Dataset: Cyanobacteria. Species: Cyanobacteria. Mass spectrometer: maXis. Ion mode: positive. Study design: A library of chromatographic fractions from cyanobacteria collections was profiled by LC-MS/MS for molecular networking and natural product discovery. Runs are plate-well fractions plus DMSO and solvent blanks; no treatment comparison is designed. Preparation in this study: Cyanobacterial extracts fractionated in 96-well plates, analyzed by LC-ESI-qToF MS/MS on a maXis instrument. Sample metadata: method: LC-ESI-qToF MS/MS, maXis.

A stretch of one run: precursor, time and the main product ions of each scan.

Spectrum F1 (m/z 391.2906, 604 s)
strong (>30%): 149.022 167.033
medium (5-30%): 87.051 90.066 113.141 117.153 150.028 151.020 158.962 172.115 199.193 201.785 223.107 223.247 226.948 233.048 243.939 262.174 267.260 279.159 307.977 330.224 331.165 331.937 351.077 353.291 373.202 388.314 389.099 389.138 389.184 389.260

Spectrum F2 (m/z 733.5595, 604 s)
strong (>30%): 133.081 140.961 216.926 223.946 226.950 230.102 243.940 261.121 265.964 291.891 325.252 329.126 339.012 343.139 345.266 347.213 361.224 361.326 362.915 367.187 389.178 391.277 392.275 393.903 430.921 466.887 530.902 534.595 540.283 665.437 670.944 709.901 729.459 729.999 731.508 731.769

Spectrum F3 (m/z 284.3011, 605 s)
strong (>30%): 98.096 101.967 163.149 198.971 202.872 212.241 221.993 227.114 247.235 259.006 266.282 282.199 282.278

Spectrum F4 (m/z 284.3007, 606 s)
strong (>30%): 284.297
weak (<5%): 98.094 100.973 111.118 131.101 156.974 160.991 183.983 225.106 240.243 247.170 248.954 249.145 259.988 261.083 266.290 281.323 282.175 282.282

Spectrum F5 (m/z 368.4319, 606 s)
strong (>30%): 133.001 145.049 227.060 282.142 301.202 317.175 324.322 366.109

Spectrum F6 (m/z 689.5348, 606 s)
strong (>30%): 148.968 156.949 158.962 172.110 184.894 196.995 201.001 218.977 226.950 251.160 263.197 265.981 270.979 272.196 280.889 288.931 298.917 301.140 309.282 311.925 400.901 409.329 419.946 490.869 520.999 541.390 566.868 617.759 618.175 658.412 685.483 686.004 686.444 687.400

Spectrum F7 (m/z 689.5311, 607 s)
strong (>30%): 129.987 150.134 163.152 183.102 188.060 200.953 216.929 226.949 242.069 281.170 283.266 286.060 291.946 311.298 335.154 341.226 353.098 419.963 420.787 420.877 430.913 437.187 468.809 502.891 505.165 513.351 550.691 556.854 601.256 624.226 685.577 686.465 686.974 687.384 687.465 687.585

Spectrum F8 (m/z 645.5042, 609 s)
strong (>30%): 172.113 175.160 195.150 217.082 226.950 232.903 239.999 241.113 242.844 255.232 303.965 322.242 403.072 417.259 418.210 430.926 445.371 466.759 471.095 472.097 473.101 523.309 532.922 575.261 579.019 581.790 642.435 643.296 643.421
medium (5-30%): 643.354

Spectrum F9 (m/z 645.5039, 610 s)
strong (>30%): 642.431 643.289
medium (5-30%): 116.058 158.961 225.115 226.949 242.921 249.934 263.126 289.178 371.160 376.871 392.227 442.868 461.024 471.106 473.101 484.220 495.372 508.125 508.910 535.254 566.877 582.016 588.302 611.926 637.812 642.356 642.498 643.368 643.423 643.548 643.925

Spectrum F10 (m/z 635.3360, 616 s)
strong (>30%): 561.286 562.287
medium (5-30%): 158.965 226.952 294.939 362.926 430.912 433.248 448.218 458.247 459.219 460.226 461.229 462.236 473.233 489.269 504.802 506.260 517.254 519.232 519.280 534.267 535.260 535.304 547.278 563.298 564.304 566.891 569.306 571.349 589.286 606.283 607.301 608.293 633.462 633.524

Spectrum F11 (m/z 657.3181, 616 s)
strong (>30%): 122.095 132.992 158.960 167.026 200.961 221.120 226.951 227.204 248.103 248.997 250.151 282.278 310.165 318.871 373.106 373.199 385.129 430.921 469.196 483.200 487.264 522.167 523.186 539.234 565.996 586.283 588.969 590.859 591.948 596.046 621.429 653.421 654.381 654.505 654.672 655.431

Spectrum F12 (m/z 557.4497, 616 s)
strong (>30%): 158.972 226.951 265.053 265.961 287.002 314.180 343.232 343.320 350.928 353.921 357.264 371.206 371.858 374.091 401.149 418.927 425.137 442.871 450.290 455.321 512.247 515.300 521.271 521.821 553.880 554.377 554.494 554.572 554.886 555.301 555.383 555.783

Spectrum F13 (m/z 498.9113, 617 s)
strong (>30%): 226.951 362.925
medium (5-30%): 108.078 132.973 158.964 227.952 275.882 283.172 286.308 294.939 296.948 320.879 333.117 363.931 397.165 428.277 429.044 430.905 430.946 431.264 455.124 455.315 457.130 459.121 463.270 495.552 496.336 496.835 497.262 497.342

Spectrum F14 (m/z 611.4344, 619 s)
strong (>30%): 98.106 107.961 135.000 136.113 145.957 173.148 189.118 200.947 226.950 267.004 268.952 274.918 283.316 333.200 335.209 440.191 441.293 454.502 461.140 474.956 546.133 565.741 567.072 567.455 569.458 573.574 573.846 574.469 576.378 594.905 600.935 608.946 609.294 609.360 609.398 609.457

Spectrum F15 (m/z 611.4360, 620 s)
strong (>30%): 226.950 336.933 337.135 576.393 599.569 609.449
medium (5-30%): 185.886 189.085 200.948 227.964 241.088 243.175 243.936 255.228 265.964 269.069 271.986 272.202 355.060 369.226 369.280 385.133 405.104 419.281 423.165 447.907 473.911 492.872 499.242 569.467 600.944 608.616 609.369

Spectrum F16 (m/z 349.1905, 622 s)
strong (>30%): 149.024 156.102 203.114 281.253 281.897 289.249 347.191 347.254

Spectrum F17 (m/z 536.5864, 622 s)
strong (>30%): 200.954 223.033 252.831 254.275 270.318 282.312 284.294 285.312 286.301 292.150 297.291 307.866 321.174 345.196 399.150 401.005 447.225 462.778 472.239 472.317 504.341 533.356 533.827 534.363
medium (5-30%): 143.980 321.146 335.846 367.374 381.160 419.138 448.214 450.480 458.951 473.209 491.305 504.815

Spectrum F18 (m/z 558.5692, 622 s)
strong (>30%): 108.083 165.123 217.079 217.120 286.952 354.898 357.343 380.286 400.818 411.163 421.893 421.962 427.260 430.913 435.253 438.268 447.237 448.277 472.836 474.214 475.245 483.366 492.338 507.262 516.321 516.986 517.255 517.448 533.248 534.204 535.300 542.233 544.441 553.950

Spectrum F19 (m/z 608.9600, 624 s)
strong (>30%): 135.008 158.960 175.131 214.157 214.967 243.943 247.077 272.206 284.295 301.220 302.731 303.247 306.885 310.277 336.929 347.292 403.772 417.312 420.489 430.912 469.921 470.952 472.896 474.938 489.864 524.426 540.905 543.263 565.126 576.867 589.636 606.412 606.453 606.902 607.298 607.444

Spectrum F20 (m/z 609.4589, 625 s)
strong (>30%): 133.983 191.085 214.151 215.160 224.943 226.959 233.177 255.016 270.973 276.158 284.289 311.299 311.931 339.241 408.835 429.025 440.122 469.310 469.939 470.884 472.925 481.131 520.585 540.903 547.368 569.474 576.389 577.509 600.936 606.426 607.525 607.623 607.869

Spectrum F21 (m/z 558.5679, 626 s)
strong (>30%): 434.246 435.252 535.270 535.306 558.561
medium (5-30%): 125.105 173.078 176.022 226.947 268.264 276.925 287.968 289.131 335.177 406.204 415.242 420.240 432.204 433.203 447.217 448.260 461.232 477.262 489.249 489.261 493.108 493.165 506.226 507.275 517.255 518.269 524.394 534.261 545.874 548.270 555.381

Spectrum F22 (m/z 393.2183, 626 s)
strong (>30%): 123.046 243.953 263.165 295.117 295.935 308.891 351.007 390.370 391.191 391.249 391.714

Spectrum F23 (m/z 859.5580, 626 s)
strong (>30%): 226.951 441.295
medium (5-30%): 123.115 123.940 158.965 249.938 250.883 256.962 294.926 301.141 316.173 327.249 333.950 336.942 341.870 362.926 388.853 430.922 442.299 442.354 443.300 464.888 471.109 497.794 557.870 575.941 578.360 583.864 589.874 659.838 673.873 677.908 685.218 719.876 787.830 856.121

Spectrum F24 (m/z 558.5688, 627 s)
strong (>30%): 135.003 140.147 158.965 217.105 220.930 240.100 243.054 268.957 284.918 286.918 352.899 354.891 362.921 406.210 420.893 423.923 424.898 433.192 436.898 491.366 493.146 494.787 502.443 517.276 524.858 526.304 529.642 534.258 535.280 536.267 548.273 554.835 554.882 556.355 556.552

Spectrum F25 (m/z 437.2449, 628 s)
strong (>30%): 115.127 184.883 232.992 243.079 252.882 266.175 298.971 304.975 307.070 315.156 320.865 346.795 371.159 374.256 377.250 419.175 423.316 435.188 435.220 435.296

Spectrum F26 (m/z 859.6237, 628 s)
strong (>30%): 441.297 442.299
medium (5-30%): 159.042 226.951 443.302 556.852 696.288 859.615
weak (<5%): 158.968 175.953 200.950 244.922 265.964 315.195 328.145 329.169 337.003 365.222 371.166 374.768 427.283 439.844 444.330 471.110 498.930 522.894 524.584 541.811 551.863 560.866 583.885 646.096 660.833 719.858 727.733 793.535

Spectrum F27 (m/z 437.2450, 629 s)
strong (>30%): 159.972 227.198 232.978 261.112 300.968 315.147 320.862 346.787 369.192 371.162 372.161 399.237 435.240 435.266

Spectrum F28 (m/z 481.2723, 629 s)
strong (>30%): 441.298
medium (5-30%): 232.978 259.090 329.245 374.303 442.298 443.306 479.206 479.293
weak (<5%): 161.130 183.066 209.116 226.952 229.278 232.126 243.948 245.153 279.147 315.157 316.158 327.223 329.903 333.204 339.261 348.097 378.980 438.260 439.352 441.121 447.309 479.250

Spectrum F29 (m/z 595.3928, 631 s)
strong (>30%): 129.069 133.083 158.964 194.919 213.079 226.949 252.881 253.869 265.964 283.178 283.265 290.142 306.882 314.229 348.160 371.163 388.448 394.875 441.295 447.894 455.299 458.941 504.233 509.267 521.593 522.348 548.273 554.419 558.563 565.233 587.896 588.389 592.804 593.235 593.633 593.880

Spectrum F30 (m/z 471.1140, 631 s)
strong (>30%): 116.051 141.124 172.113 241.039 265.960 286.793 287.026 315.154 318.874 383.171 403.199 411.905 427.284 453.394 456.263 468.312 469.287 469.383
medium (5-30%): 173.114 175.096 204.085 217.102 226.955 243.166 264.930 266.958 268.032 286.036 336.879 343.128 346.124 354.250 395.156 432.422 468.510

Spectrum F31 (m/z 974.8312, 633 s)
strong (>30%): 226.952 441.297
medium (5-30%): 158.964 259.132 270.969 292.899 294.949 310.908 320.854 329.224 349.208 362.925 375.937 430.914 434.942 436.903 436.941 442.297 442.863 454.514 455.317 465.215 469.187 537.909 556.581 558.564 559.341 559.712 702.866 749.339 770.859 838.854 839.828 894.827 942.314 971.641

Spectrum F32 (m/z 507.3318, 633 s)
strong (>30%): 441.297 507.327
medium (5-30%): 129.986 143.107 149.021 167.142 185.886 226.952 243.940 254.146 254.280 271.310 283.319 289.124 301.891 306.896 353.120 372.165 391.018 404.836 437.194 437.228 439.138 440.985 441.140 442.300 443.299 459.227 465.367 469.364 485.825 487.322 504.404 504.516 505.340 505.397

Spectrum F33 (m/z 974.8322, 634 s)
strong (>30%): 441.297
medium (5-30%): 129.986 158.972 162.053 226.950 294.934 352.892 362.926 363.896 416.868 430.912 433.954 437.197 439.290 440.834 442.301 443.307 461.067 508.582 538.297 558.565 559.562 566.889 623.276 634.785 634.868 651.886 653.035 662.974 699.003 702.857 703.850 707.423 740.788 839.933 857.022

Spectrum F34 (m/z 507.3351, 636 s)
strong (>30%): 441.296
medium (5-30%): 94.062 170.997 190.055 197.971 216.923 243.964 250.945 254.289 255.292 282.322 300.964 369.001 371.890 374.885 376.200 379.294 381.188 420.182 422.478 435.806 437.232 438.250 439.137 439.227 442.304 443.301 446.283 447.899 487.818 492.568 499.220 504.293 504.509 505.115 505.341

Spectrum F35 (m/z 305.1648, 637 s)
strong (>30%): 158.964 184.970 209.010 218.918 285.182 303.137 303.195
medium (5-30%): 303.103

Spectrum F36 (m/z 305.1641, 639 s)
strong (>30%): 130.921 185.119 206.975 212.233 235.016 276.736 287.276 303.140

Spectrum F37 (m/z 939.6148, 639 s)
strong (>30%): 226.953 362.930
medium (5-30%): 158.966 243.940 284.849 313.134 333.953 378.826 387.940 415.184 430.912 431.315 433.172 442.291 443.291 444.310 462.856 498.901 502.873 524.584 527.306 540.456 564.233 583.872 634.884 661.405 668.850 677.830 679.494 702.870 703.165 770.854 831.601 832.622 909.022 935.656

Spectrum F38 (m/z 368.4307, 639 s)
strong (>30%): 368.426
medium (5-30%): 97.031 116.105 162.046 216.933 220.056 250.993 328.283

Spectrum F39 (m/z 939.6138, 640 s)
strong (>30%): 107.967 226.953 236.978 283.256 342.090 362.938 420.146 430.911 433.189 435.893 441.291 442.296 446.881 447.908 455.309 495.293 498.897 501.967 517.519 518.414 566.888 585.955 601.481 634.882 646.846 663.411 735.529 736.841 741.884 754.715 802.839 803.756 804.826 900.725 919.582 935.657

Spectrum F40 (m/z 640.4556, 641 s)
strong (>30%): 108.083 115.108 158.965 205.039 226.949 232.900 243.171 243.940 255.232 263.142 283.264 284.264 294.926 294.950 311.295 428.241 434.221 442.312 508.157 529.653 550.622 569.315 571.303 587.937 606.897 607.893 631.442 637.439 637.965 638.476 638.611
